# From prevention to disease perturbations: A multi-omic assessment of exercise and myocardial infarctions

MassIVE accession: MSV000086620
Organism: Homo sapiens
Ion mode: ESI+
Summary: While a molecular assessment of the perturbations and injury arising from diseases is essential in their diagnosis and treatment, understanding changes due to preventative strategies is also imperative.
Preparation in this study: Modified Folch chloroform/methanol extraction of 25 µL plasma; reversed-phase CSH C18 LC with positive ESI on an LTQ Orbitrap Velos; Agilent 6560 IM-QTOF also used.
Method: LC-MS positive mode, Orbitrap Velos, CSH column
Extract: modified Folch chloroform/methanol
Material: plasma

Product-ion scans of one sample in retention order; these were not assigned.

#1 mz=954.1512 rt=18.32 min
[609.0012,1 | 683.0053,3 | 743.0123,3 | 817.0343,15 | 831.0485,8 | 904.4673,7 | 905.1088,100 | 919.2009,3 | 921.0457,26 | 936.9733,3]

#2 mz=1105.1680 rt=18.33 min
[739.1784,3 | 740.6794,3 | 804.8792,3 | 819.0050,2 | 875.6847,2 | 878.9278,2 | 892.0254,2 | 893.0410,4 | 952.9304,5 | 966.3053,6 | 967.1311,30 | 981.0186,6 | 982.9960,5 | 997.9041,4 | 999.1121,8 | 1003.8171,2 | 1041.1064,12 | 1054.2889,9 | 1055.1678,50 | 1057.1785,10 | 1070.4248,21 | 1071.1046,100]

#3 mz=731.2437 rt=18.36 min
[124.9997,2 | 163.0605,2 | 184.0733,100 | 185.0767,6 | 186.0775,2 | 237.0793,63 | 238.0800,26 | 239.0758,8 | 311.0981,3 | 312.0988,2]

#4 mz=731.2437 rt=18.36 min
[184.0549,41 | 185.0522,6 | 237.0775,17 | 238.0505,3 | 311.0833,2 | 371.0555,1 | 385.0570,2 | 445.1331,1 | 681.1682,100 | 682.1155,62 | 712.5432,7]

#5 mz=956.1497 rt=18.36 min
[147.0655,31 | 149.0448,65 | 221.0846,24 | 281.0503,21 | 400.9851,19 | 402.9835,12 | 460.9514,20 | 461.9496,14 | 462.9484,16 | 534.9691,15 | 535.9685,13 | 536.9697,23 | 594.9371,21 | 595.9382,18 | 596.9356,41 | 655.9004,14 | 656.9039,37 | 670.9520,19 | 728.9288,15 | 729.9248,31 | 730.9218,100 | 744.9733,26]

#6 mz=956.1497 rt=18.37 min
[684.9893,2 | 745.0578,2 | 816.9908,1 | 818.0490,3 | 818.9949,14 | 832.2059,3 | 833.0516,20 | 848.4002,1 | 849.0738,4 | 851.1564,1 | 905.2570,1 | 906.3217,20 | 907.0816,100 | 921.0259,24 | 922.3437,6 | 923.1082,21 | 938.3737,4 | 939.0961,7]

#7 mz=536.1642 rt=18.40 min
[147.0659,23 | 149.0450,40 | 150.0440,3 | 167.0556,3 | 221.0847,14 | 223.0639,10 | 225.0434,2 | 239.0953,3 | 281.0514,100 | 282.0517,25 | 299.0621,42 | 300.0624,10 | 326.9663,15 | 327.9664,4 | 341.0183,16 | 342.0186,5 | 344.9770,11 | 345.9771,3 | 355.0704,3 | 359.0290,6 | 415.0373,40 | 416.0376,17]

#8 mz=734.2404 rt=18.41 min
[124.9997,2 | 184.0731,100 | 185.0767,15 | 237.0791,14 | 238.0799,8 | 239.0758,9 | 240.0765,2]

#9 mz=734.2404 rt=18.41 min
[184.0493,17 | 185.0445,3 | 237.0505,8 | 238.1043,5 | 239.0656,7 | 240.0424,2 | 313.1183,1 | 683.0426,7 | 684.2262,75 | 685.1609,100]

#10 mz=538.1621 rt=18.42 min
[147.0655,34 | 149.0447,59 | 149.0623,9 | 150.0436,7 | 151.0413,14 | 221.0842,15 | 223.0652,12 | 281.0510,97 | 282.0513,52 | 283.0482,100 | 299.0614,38 | 300.0618,20 | 301.0587,42 | 326.9644,10 | 328.9631,20 | 341.0172,9 | 343.0152,20 | 346.9741,13 | 361.0255,9 | 415.0361,12 | 416.0370,18 | 417.0348,77]

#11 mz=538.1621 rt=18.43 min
[281.0559,12 | 282.0532,8 | 283.0205,12 | 299.0492,2 | 300.0541,2 | 301.0241,2 | 503.2248,1 | 504.1355,14 | 505.0698,41 | 505.7967,1 | 520.1330,42 | 521.0674,100 | 521.7026,3]

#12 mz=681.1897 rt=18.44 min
[147.0655,3 | 149.0448,8 | 163.0604,26 | 181.0709,3 | 207.0324,3 | 207.0687,1 | 221.0842,9 | 223.0277,1 | 223.0633,2 | 225.0428,4 | 237.0792,100 | 239.0948,2 | 266.9988,2 | 281.0510,13 | 285.0092,2 | 297.0467,1 | 299.0616,5 | 311.0978,6 | 341.0183,2 | 355.0698,6 | 359.0286,1 | 415.0372,1]

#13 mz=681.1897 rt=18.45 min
[163.0590,11 | 207.0172,7 | 223.0128,2 | 237.0521,100 | 281.0449,2 | 311.1352,13 | 355.1083,3 | 385.0966,10 | 429.0976,2 | 459.1413,10 | 503.1628,1]

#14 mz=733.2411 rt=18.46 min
[124.9995,3 | 163.0608,2 | 184.0732,100 | 185.0764,2 | 237.0792,50 | 238.0799,24 | 239.0758,20 | 240.0767,4 | 311.0982,2 | 312.0970,1 | 313.0951,2]

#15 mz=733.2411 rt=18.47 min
[184.0474,14 | 237.0572,7 | 238.0459,4 | 239.0828,4 | 683.1458,35 | 684.1482,100]

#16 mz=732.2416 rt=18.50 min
[124.9998,1 | 163.0602,4 | 184.0731,43 | 185.0768,1 | 207.0683,1 | 223.0641,1 | 237.0791,100 | 238.0798,30 | 239.0758,28 | 311.0980,5 | 312.0990,2 | 313.0952,2]

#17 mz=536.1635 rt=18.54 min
[147.0655,20 | 149.0447,33 | 167.0552,2 | 207.0320,2 | 221.0842,12 | 223.0635,9 | 225.0431,3 | 239.0947,2 | 281.0508,100 | 297.0825,1 | 299.0615,43 | 326.9657,14 | 341.0174,16 | 344.9761,10 | 355.0696,3 | 359.0284,7 | 415.0365,44 | 503.1071,3]

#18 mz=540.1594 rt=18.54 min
[147.0654,23 | 149.0446,36 | 149.0621,16 | 151.0412,27 | 223.0795,11 | 281.0509,26 | 282.0511,26 | 283.0479,100 | 284.0481,33 | 285.0451,35 | 299.0610,13 | 300.0610,10 | 301.0587,41 | 302.0583,14 | 303.0561,18 | 328.9622,12 | 330.9599,12 | 343.0150,10 | 345.0129,11 | 417.0341,19 | 418.0343,18 | 419.0319,56]

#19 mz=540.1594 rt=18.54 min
[281.0852,3 | 282.0522,3 | 283.0494,11 | 284.0952,4 | 285.0752,5 | 299.1288,1 | 301.0601,2 | 303.1142,1 | 506.1994,6 | 507.1265,41 | 521.6428,2 | 522.3850,17 | 523.1459,100 | 523.7518,4]

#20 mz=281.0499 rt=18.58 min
[73.0828,6 | 114.1274,9 | 124.9900,7 | 127.1565,6 | 133.1200,6 | 135.1073,4 | 149.0572,6 | 151.1173,8 | 153.1071,4 | 198.1856,13 | 205.2121,12 | 206.1270,90 | 207.1052,69 | 238.1148,8 | 245.2713,44 | 255.0326,4 | 263.2153,100 | 265.1925,10 | 267.0190,39 | 269.0152,7]

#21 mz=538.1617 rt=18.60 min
[147.0655,35 | 149.0447,56 | 149.0622,8 | 150.0438,7 | 151.0415,15 | 221.0844,16 | 223.0692,11 | 281.0510,92 | 282.0514,44 | 283.0482,100 | 299.0613,38 | 300.0617,18 | 301.0588,41 | 326.9658,8 | 328.9627,19 | 341.0172,9 | 343.0152,24 | 346.9739,13 | 361.0270,8 | 415.0352,11 | 416.0375,15 | 417.0347,82]

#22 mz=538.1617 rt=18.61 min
[281.0391,9 | 281.9987,4 | 283.0125,11 | 298.9529,2 | 300.9812,2 | 504.3516,4 | 505.0740,37 | 505.7020,1 | 519.5720,1 | 520.3884,10 | 521.1152,100]

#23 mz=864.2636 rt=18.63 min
[147.0656,5 | 149.0448,12 | 163.0596,3 | 191.0639,3 | 207.0303,6 | 221.0845,5 | 223.0638,9 | 225.0430,9 | 237.0791,64 | 266.9989,25 | 281.0509,32 | 285.0096,19 | 299.0614,15 | 299.8014,2 | 311.0982,4 | 341.0171,48 | 355.0699,100 | 359.0276,22 | 371.1038,5 | 415.0362,5 | 429.0869,11 | 621.4856,3]

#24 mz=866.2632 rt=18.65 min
[281.0126,7 | 355.0359,47 | 356.0532,25 | 357.0620,31 | 371.1398,9 | 372.1082,5 | 373.0720,7 | 429.1630,9 | 430.0964,6 | 431.0477,10 | 445.1372,9 | 446.0858,5 | 447.1155,10 | 503.0978,9 | 504.0928,8 | 505.0942,16 | 521.2108,5 | 578.1349,5 | 579.1626,10 | 815.4439,4 | 817.0837,100 | 831.1841,28]

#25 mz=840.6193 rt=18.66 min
[227.2422,1 | 266.0318,3 | 476.3774,1 | 478.4221,10 | 502.4407,18 | 526.6026,2 | 575.7131,3 | 584.4397,8 | 636.4648,2 | 655.7546,2 | 657.4825,1 | 699.4211,1 | 780.6168,44 | 781.4991,11 | 782.6951,100 | 804.6863,2 | 810.9636,1 | 822.8358,1 | 823.7281,2 | 825.6917,2 | 830.5524,1 | 840.6291,4]

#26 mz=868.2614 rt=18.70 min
[281.0818,6 | 283.0630,6 | 355.0864,25 | 356.1068,25 | 357.0712,54 | 358.0578,21 | 359.0745,13 | 373.0940,11 | 374.0712,6 | 431.1205,14 | 446.1772,6 | 447.1880,9 | 448.1101,7 | 505.1824,13 | 506.0945,9 | 507.1804,8 | 579.1006,8 | 581.1183,12 | 817.6663,9 | 818.5607,28 | 819.2366,100 | 833.2664,41]

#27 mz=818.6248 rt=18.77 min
[184.0771,100 | 184.8317,1 | 502.4590,3 | 532.3909,2 | 594.9331,3 | 596.0331,2 | 597.0360,2 | 635.6341,4 | 661.4656,2 | 704.4474,2 | 707.8724,2 | 716.0352,2 | 728.9926,2 | 731.1087,3 | 759.7094,19 | 760.6721,45 | 780.6564,64 | 781.7031,12 | 783.7253,3 | 788.6750,2 | 798.6627,2 | 801.8692,3]

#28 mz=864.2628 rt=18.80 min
[129.0815,5 | 149.0447,11 | 207.0312,6 | 208.2430,5 | 223.0632,9 | 225.0421,10 | 237.0791,60 | 266.9993,27 | 281.0516,33 | 285.0092,28 | 299.0616,18 | 322.2283,6 | 325.9863,5 | 341.0173,47 | 350.7280,5 | 355.0696,100 | 359.0287,25 | 415.0354,9 | 429.0857,7 | 597.2822,5 | 598.4838,7 | 820.5532,6]

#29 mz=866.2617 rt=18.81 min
[281.0452,11 | 340.9904,6 | 355.0800,52 | 356.0966,33 | 357.0672,48 | 371.0898,13 | 372.1151,6 | 373.2650,5 | 429.1017,16 | 430.1984,9 | 431.1658,9 | 445.0847,8 | 446.2129,8 | 447.1194,12 | 503.1122,10 | 504.2144,6 | 505.1133,17 | 578.2401,6 | 579.2285,13 | 816.4620,37 | 817.2269,100 | 831.2795,38]

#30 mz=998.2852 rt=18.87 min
[147.0654,9 | 149.0445,17 | 207.0320,8 | 221.0839,9 | 223.0633,10 | 225.0429,10 | 266.9986,37 | 268.9772,2 | 281.0508,47 | 283.0289,2 | 285.0093,38 | 299.0614,22 | 324.9860,5 | 326.9652,3 | 341.0171,66 | 344.9764,2 | 355.0695,100 | 359.0281,30 | 371.1000,4 | 400.9854,2 | 415.0353,7 | 429.0883,9]

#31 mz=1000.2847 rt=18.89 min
[266.9964,6 | 281.0462,23 | 282.0575,7 | 341.0143,10 | 341.9771,5 | 355.0720,31 | 356.0498,17 | 357.1410,14 | 371.0555,18 | 372.0437,10 | 373.0598,7 | 429.0726,43 | 430.0900,22 | 431.0522,26 | 445.0768,11 | 446.0738,9 | 447.1621,9 | 503.1027,28 | 504.0786,23 | 505.0515,30 | 964.0996,46 | 965.1907,100]

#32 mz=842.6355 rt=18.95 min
[184.0746,11 | 502.3906,3 | 659.6719,3 | 781.6788,1 | 782.8537,3 | 783.6132,17 | 784.6356,100 | 785.4597,1 | 806.7197,2 | 807.6728,2 | 813.2020,1 | 842.6460,1]

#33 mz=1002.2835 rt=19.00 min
[120.8792,25 | 155.8539,25 | 261.0453,28 | 281.0507,43 | 282.0521,35 | 283.0490,49 | 285.0089,37 | 287.0054,37 | 288.1325,27 | 299.0630,28 | 326.6901,27 | 341.0196,55 | 342.0163,54 | 343.0165,49 | 355.0692,89 | 356.0708,42 | 357.0692,100 | 359.0322,37 | 415.7159,30 | 614.9168,27 | 651.7354,33 | 698.7501,29]

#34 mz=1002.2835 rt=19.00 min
[281.1118,11 | 282.0682,8 | 283.0869,16 | 342.9880,8 | 355.1411,16 | 356.1525,18 | 357.1669,24 | 371.2384,8 | 373.0870,13 | 429.1736,19 | 430.1811,16 | 431.1133,35 | 432.1394,9 | 433.1348,12 | 447.0922,11 | 503.1252,11 | 504.2258,15 | 505.1401,29 | 506.1394,16 | 507.1531,12 | 966.3183,26 | 967.2455,100]

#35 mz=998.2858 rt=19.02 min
[147.0650,5 | 149.0444,15 | 184.0709,4 | 207.0318,5 | 214.0901,10 | 221.0846,9 | 223.0634,7 | 225.0426,9 | 266.9987,29 | 281.0510,39 | 285.0088,27 | 299.0601,17 | 324.9833,4 | 326.9612,4 | 341.0171,65 | 355.0697,100 | 359.0287,24 | 415.0335,10 | 429.0875,11 | 489.9048,4 | 667.5052,4 | 908.8190,4]

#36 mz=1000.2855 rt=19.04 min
[281.0947,17 | 282.0640,6 | 283.0086,6 | 340.9623,10 | 355.0005,20 | 356.0084,10 | 357.0741,15 | 371.0300,17 | 372.0699,7 | 373.0800,7 | 429.0058,36 | 430.0296,19 | 431.0903,24 | 445.1981,9 | 446.0930,5 | 447.0914,6 | 503.0837,22 | 504.0284,18 | 505.1026,22 | 963.0717,5 | 963.8049,5 | 965.0864,100]

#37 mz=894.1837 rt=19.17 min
[147.0654,35 | 149.0446,59 | 207.0324,7 | 221.0840,41 | 225.0423,9 | 239.0949,8 | 266.9987,5 | 281.0507,22 | 285.0098,4 | 299.0616,9 | 326.9657,7 | 341.0173,8 | 344.9769,5 | 355.0701,4 | 400.9839,18 | 460.9511,29 | 475.0023,6 | 534.9693,44 | 594.9359,67 | 608.9894,9 | 668.9552,100 | 683.0093,6]

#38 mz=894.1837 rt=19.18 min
[623.1366,1 | 683.0405,3 | 757.1142,9 | 771.1061,3 | 808.6230,1 | 845.1005,35 | 859.1539,100 | 859.8506,2 | 861.1116,14 | 877.0885,38 | 877.9393,1]

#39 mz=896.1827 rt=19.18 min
[147.0654,46 | 149.0446,70 | 150.0436,9 | 151.0414,8 | 207.0314,8 | 221.0840,42 | 222.0851,8 | 225.0426,8 | 281.0502,14 | 400.9845,12 | 460.9497,16 | 461.9515,10 | 462.9484,22 | 534.9681,14 | 535.9713,14 | 536.9695,38 | 594.9349,20 | 595.9366,21 | 596.9343,61 | 668.9562,21 | 669.9536,32 | 670.9532,100]

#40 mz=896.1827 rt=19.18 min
[670.9664,1 | 685.0689,1 | 757.9752,1 | 758.9872,7 | 773.0131,2 | 846.9763,35 | 859.3588,2 | 861.0476,100 | 862.9781,15 | 877.7331,1 | 879.0499,41]

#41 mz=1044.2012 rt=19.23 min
[817.0915,2 | 831.1280,2 | 904.4736,1 | 905.2361,12 | 979.1079,3 | 991.6826,3 | 993.1425,100 | 1007.9684,4 | 1009.1147,38 | 1009.9711,1 | 1010.8265,1 | 1026.8689,1]

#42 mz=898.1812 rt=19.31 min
[642.3314,1 | 687.0985,1 | 761.0482,3 | 773.2488,3 | 774.1564,7 | 775.0793,28 | 789.2014,6 | 790.2850,10 | 791.0916,39 | 791.9531,1 | 838.5297,5 | 848.4365,2 | 849.1072,18 | 862.4457,6 | 863.2253,34 | 865.1682,8 | 878.9578,1 | 879.6391,4 | 880.4517,24 | 881.1418,100 | 882.2921,2]

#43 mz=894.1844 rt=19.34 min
[683.0550,2 | 757.0870,2 | 771.0408,30 | 785.6644,2 | 787.0524,55 | 788.1318,2 | 789.1240,1 | 808.7367,2 | 844.1948,1 | 845.0833,12 | 859.1197,16 | 861.1166,6 | 875.5417,8 | 877.0244,100 | 877.7572,4]

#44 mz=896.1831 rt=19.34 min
[685.1895,1 | 759.2502,1 | 771.2165,2 | 772.4406,6 | 773.1282,25 | 787.3475,4 | 788.9703,57 | 789.6964,2 | 790.9739,1 | 836.6529,1 | 847.0474,13 | 861.1246,12 | 863.1129,5 | 876.7214,3 | 878.0382,15 | 879.0967,100 | 879.9360,7]

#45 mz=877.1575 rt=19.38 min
[478.3879,16 | 528.3768,18 | 529.3705,7 | 584.3201,12 | 620.4126,5 | 683.0876,6 | 757.0579,7 | 771.1443,100 | 772.8376,4 | 787.0953,48 | 789.0657,8 | 794.6014,38 | 795.6053,16 | 807.8127,5 | 808.7397,4 | 818.2010,10 | 840.4842,28 | 841.5492,22 | 845.2197,18 | 859.1736,36 | 860.0919,20 | 861.1826,9]

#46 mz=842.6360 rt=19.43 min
[184.0477,14 | 462.4840,2 | 528.4713,3 | 532.4676,1 | 550.4980,2 | 552.3525,1 | 659.5789,4 | 782.6938,25 | 783.6149,100 | 784.6596,32 | 790.7175,2 | 806.6906,5 | 807.5916,2]

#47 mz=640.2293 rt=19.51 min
[207.0334,3 | 223.0383,1 | 237.0552,100 | 311.0753,14 | 355.0193,3 | 369.0757,2 | 371.0401,13 | 385.0312,6 | 445.0415,2 | 459.0564,4 | 519.1357,3 | 533.1279,2]

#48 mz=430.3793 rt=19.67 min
[136.1241,6 | 149.0519,3 | 163.1341,11 | 164.0790,55 | 165.0736,100 | 166.0445,14 | 175.1214,3 | 177.0769,5 | 191.0879,5 | 205.1208,69 | 206.0322,3 | 219.1371,8 | 311.2946,3 | 340.9519,5 | 341.9827,18 | 360.1873,3 | 387.2993,18 | 401.3442,10 | 402.3924,6 | 411.3516,10 | 412.3955,7]

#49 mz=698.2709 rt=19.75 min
[149.0449,2 | 163.0605,10 | 181.0710,1 | 207.0322,2 | 207.0687,1 | 221.0844,1 | 223.0637,12 | 225.0429,2 | 237.0792,100 | 279.1261,1 | 281.0511,4 | 299.0618,2 | 311.0981,9 | 341.0172,1 | 355.0700,5 | 385.1171,1]

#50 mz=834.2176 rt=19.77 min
[115.8706,1 | 124.9997,4 | 143.9122,1 | 146.9816,20 | 147.9849,1 | 149.0439,1 | 184.0731,100 | 497.8134,1 | 498.1765,1 | 538.9304,1 | 627.5355,1 | 628.5375,8 | 649.5227,3 | 650.5192,23 | 651.5103,4 | 720.1197,1 | 768.5759,1 | 774.5115,5]

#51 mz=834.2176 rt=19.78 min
[183.9770,18 | 355.1410,1 | 532.3922,3 | 623.1286,1 | 649.6802,2 | 650.5455,20 | 651.4688,6 | 697.0663,5 | 711.1576,6 | 727.2039,6 | 773.5902,9 | 774.5531,100 | 775.5540,28 | 785.2026,5 | 798.6602,2 | 799.3104,2 | 801.1267,2 | 815.7719,5 | 817.1060,55]

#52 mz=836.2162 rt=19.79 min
[184.0326,53 | 185.0857,2 | 221.0914,1 | 652.5339,4 | 653.5684,2 | 699.1684,4 | 711.3149,1 | 713.1758,12 | 728.4294,6 | 729.2449,9 | 753.7126,2 | 775.3741,2 | 776.6224,13 | 777.4977,3 | 787.1389,13 | 799.8477,1 | 800.5244,2 | 801.3098,4 | 803.2961,3 | 817.4702,5 | 818.6468,24 | 819.2936,100]

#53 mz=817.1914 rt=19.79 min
[95.0848,2 | 97.1008,9 | 109.1006,2 | 111.1167,4 | 125.1322,2 | 146.9816,57 | 184.0733,5 | 203.1807,1 | 289.2895,2 | 307.2973,1 | 580.0474,1 | 611.5392,32 | 633.5208,90 | 634.5313,3 | 728.9250,6 | 757.5132,100 | 758.5200,3]

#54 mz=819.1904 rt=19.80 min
[184.0319,30 | 221.1978,3 | 552.3887,4 | 623.1604,3 | 624.0762,3 | 625.0741,11 | 635.7605,3 | 698.1578,3 | 699.0848,17 | 711.1594,4 | 712.2329,13 | 713.1223,55 | 727.5843,3 | 729.0303,32 | 730.8918,3 | 758.6011,14 | 759.5685,100 | 760.5925,15 | 787.1721,23 | 800.6300,3 | 801.3384,23 | 803.1599,7]

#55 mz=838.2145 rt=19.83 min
[184.0633,63 | 185.0678,7 | 435.3133,2 | 548.5582,2 | 612.9681,2 | 701.1314,4 | 702.3480,2 | 714.2535,3 | 715.2644,7 | 729.1833,2 | 730.6788,6 | 731.2905,15 | 753.8159,5 | 778.5857,5 | 779.6594,6 | 780.6194,6 | 789.1801,13 | 791.4956,3 | 804.6257,3 | 805.4077,5 | 816.7836,4 | 821.1691,100]

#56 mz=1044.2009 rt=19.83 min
[757.2271,2 | 806.7216,2 | 816.8635,14 | 817.6436,3 | 820.1855,3 | 832.7758,5 | 891.1677,5 | 905.0857,31 | 921.1163,5 | 937.1342,4 | 958.7029,5 | 959.5073,2 | 979.1941,10 | 986.6329,2 | 993.0857,100 | 993.8259,3 | 994.9569,3 | 1008.2841,15 | 1009.2250,88 | 1011.2761,6 | 1025.7712,5 | 1027.1475,16]

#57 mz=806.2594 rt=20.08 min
[163.0600,4 | 184.0730,1 | 207.0681,2 | 223.0639,2 | 237.0790,100 | 238.0796,25 | 239.0756,26 | 311.0977,5 | 312.0991,2 | 313.0944,2 | 355.0704,1]

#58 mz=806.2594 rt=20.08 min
[237.0632,13 | 238.0528,4 | 239.0506,4 | 311.0859,1 | 535.1077,2 | 756.2242,12 | 757.1713,100]

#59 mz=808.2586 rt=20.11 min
[163.0607,5 | 184.0736,15 | 185.0748,2 | 237.0792,100 | 237.7882,2 | 238.0797,49 | 239.0760,73 | 239.7895,2 | 240.0767,10 | 241.0722,5 | 261.2949,2 | 311.0981,5 | 312.0978,3 | 313.0955,6 | 358.0744,2 | 433.1714,2 | 629.8911,2 | 695.1215,2 | 722.8794,2 | 723.7624,2 | 794.4583,2]

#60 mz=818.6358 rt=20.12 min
[184.0356,29 | 504.5013,2 | 594.9877,1 | 596.1129,1 | 596.9258,1 | 676.0579,2 | 677.8896,1 | 690.0607,1 | 730.0918,3 | 731.0093,2 | 758.6561,9 | 759.5816,13 | 760.6581,100 | 782.7438,1 | 788.8618,1 | 789.7943,1 | 800.7216,1]

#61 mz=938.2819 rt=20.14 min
[147.0657,7 | 149.0446,12 | 207.0323,6 | 221.0841,11 | 223.0638,10 | 225.0432,9 | 237.0792,71 | 266.9989,27 | 281.0509,43 | 285.0094,30 | 299.0613,20 | 311.0971,5 | 324.9860,3 | 326.9677,3 | 341.0173,62 | 344.9787,2 | 355.0698,100 | 359.0282,25 | 371.0994,3 | 400.9825,3 | 415.0378,5 | 429.0889,12]

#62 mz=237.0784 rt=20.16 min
[73.0469,33 | 104.1340,100 | 123.0128,19 | 163.8080,11 | 173.1388,10 | 209.1427,7 | 218.2108,17 | 219.1703,76]

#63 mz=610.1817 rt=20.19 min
[147.0658,13 | 149.0450,24 | 221.0846,54 | 222.0851,18 | 239.0952,10 | 266.9993,27 | 267.9997,12 | 281.0515,34 | 282.0519,16 | 285.0098,28 | 286.0100,13 | 299.0621,14 | 300.0626,7 | 326.9662,6 | 355.0705,100 | 356.0705,78 | 357.0677,17 | 400.9850,19 | 401.9854,18 | 402.9836,5 | 415.0371,9 | 416.0376,9]
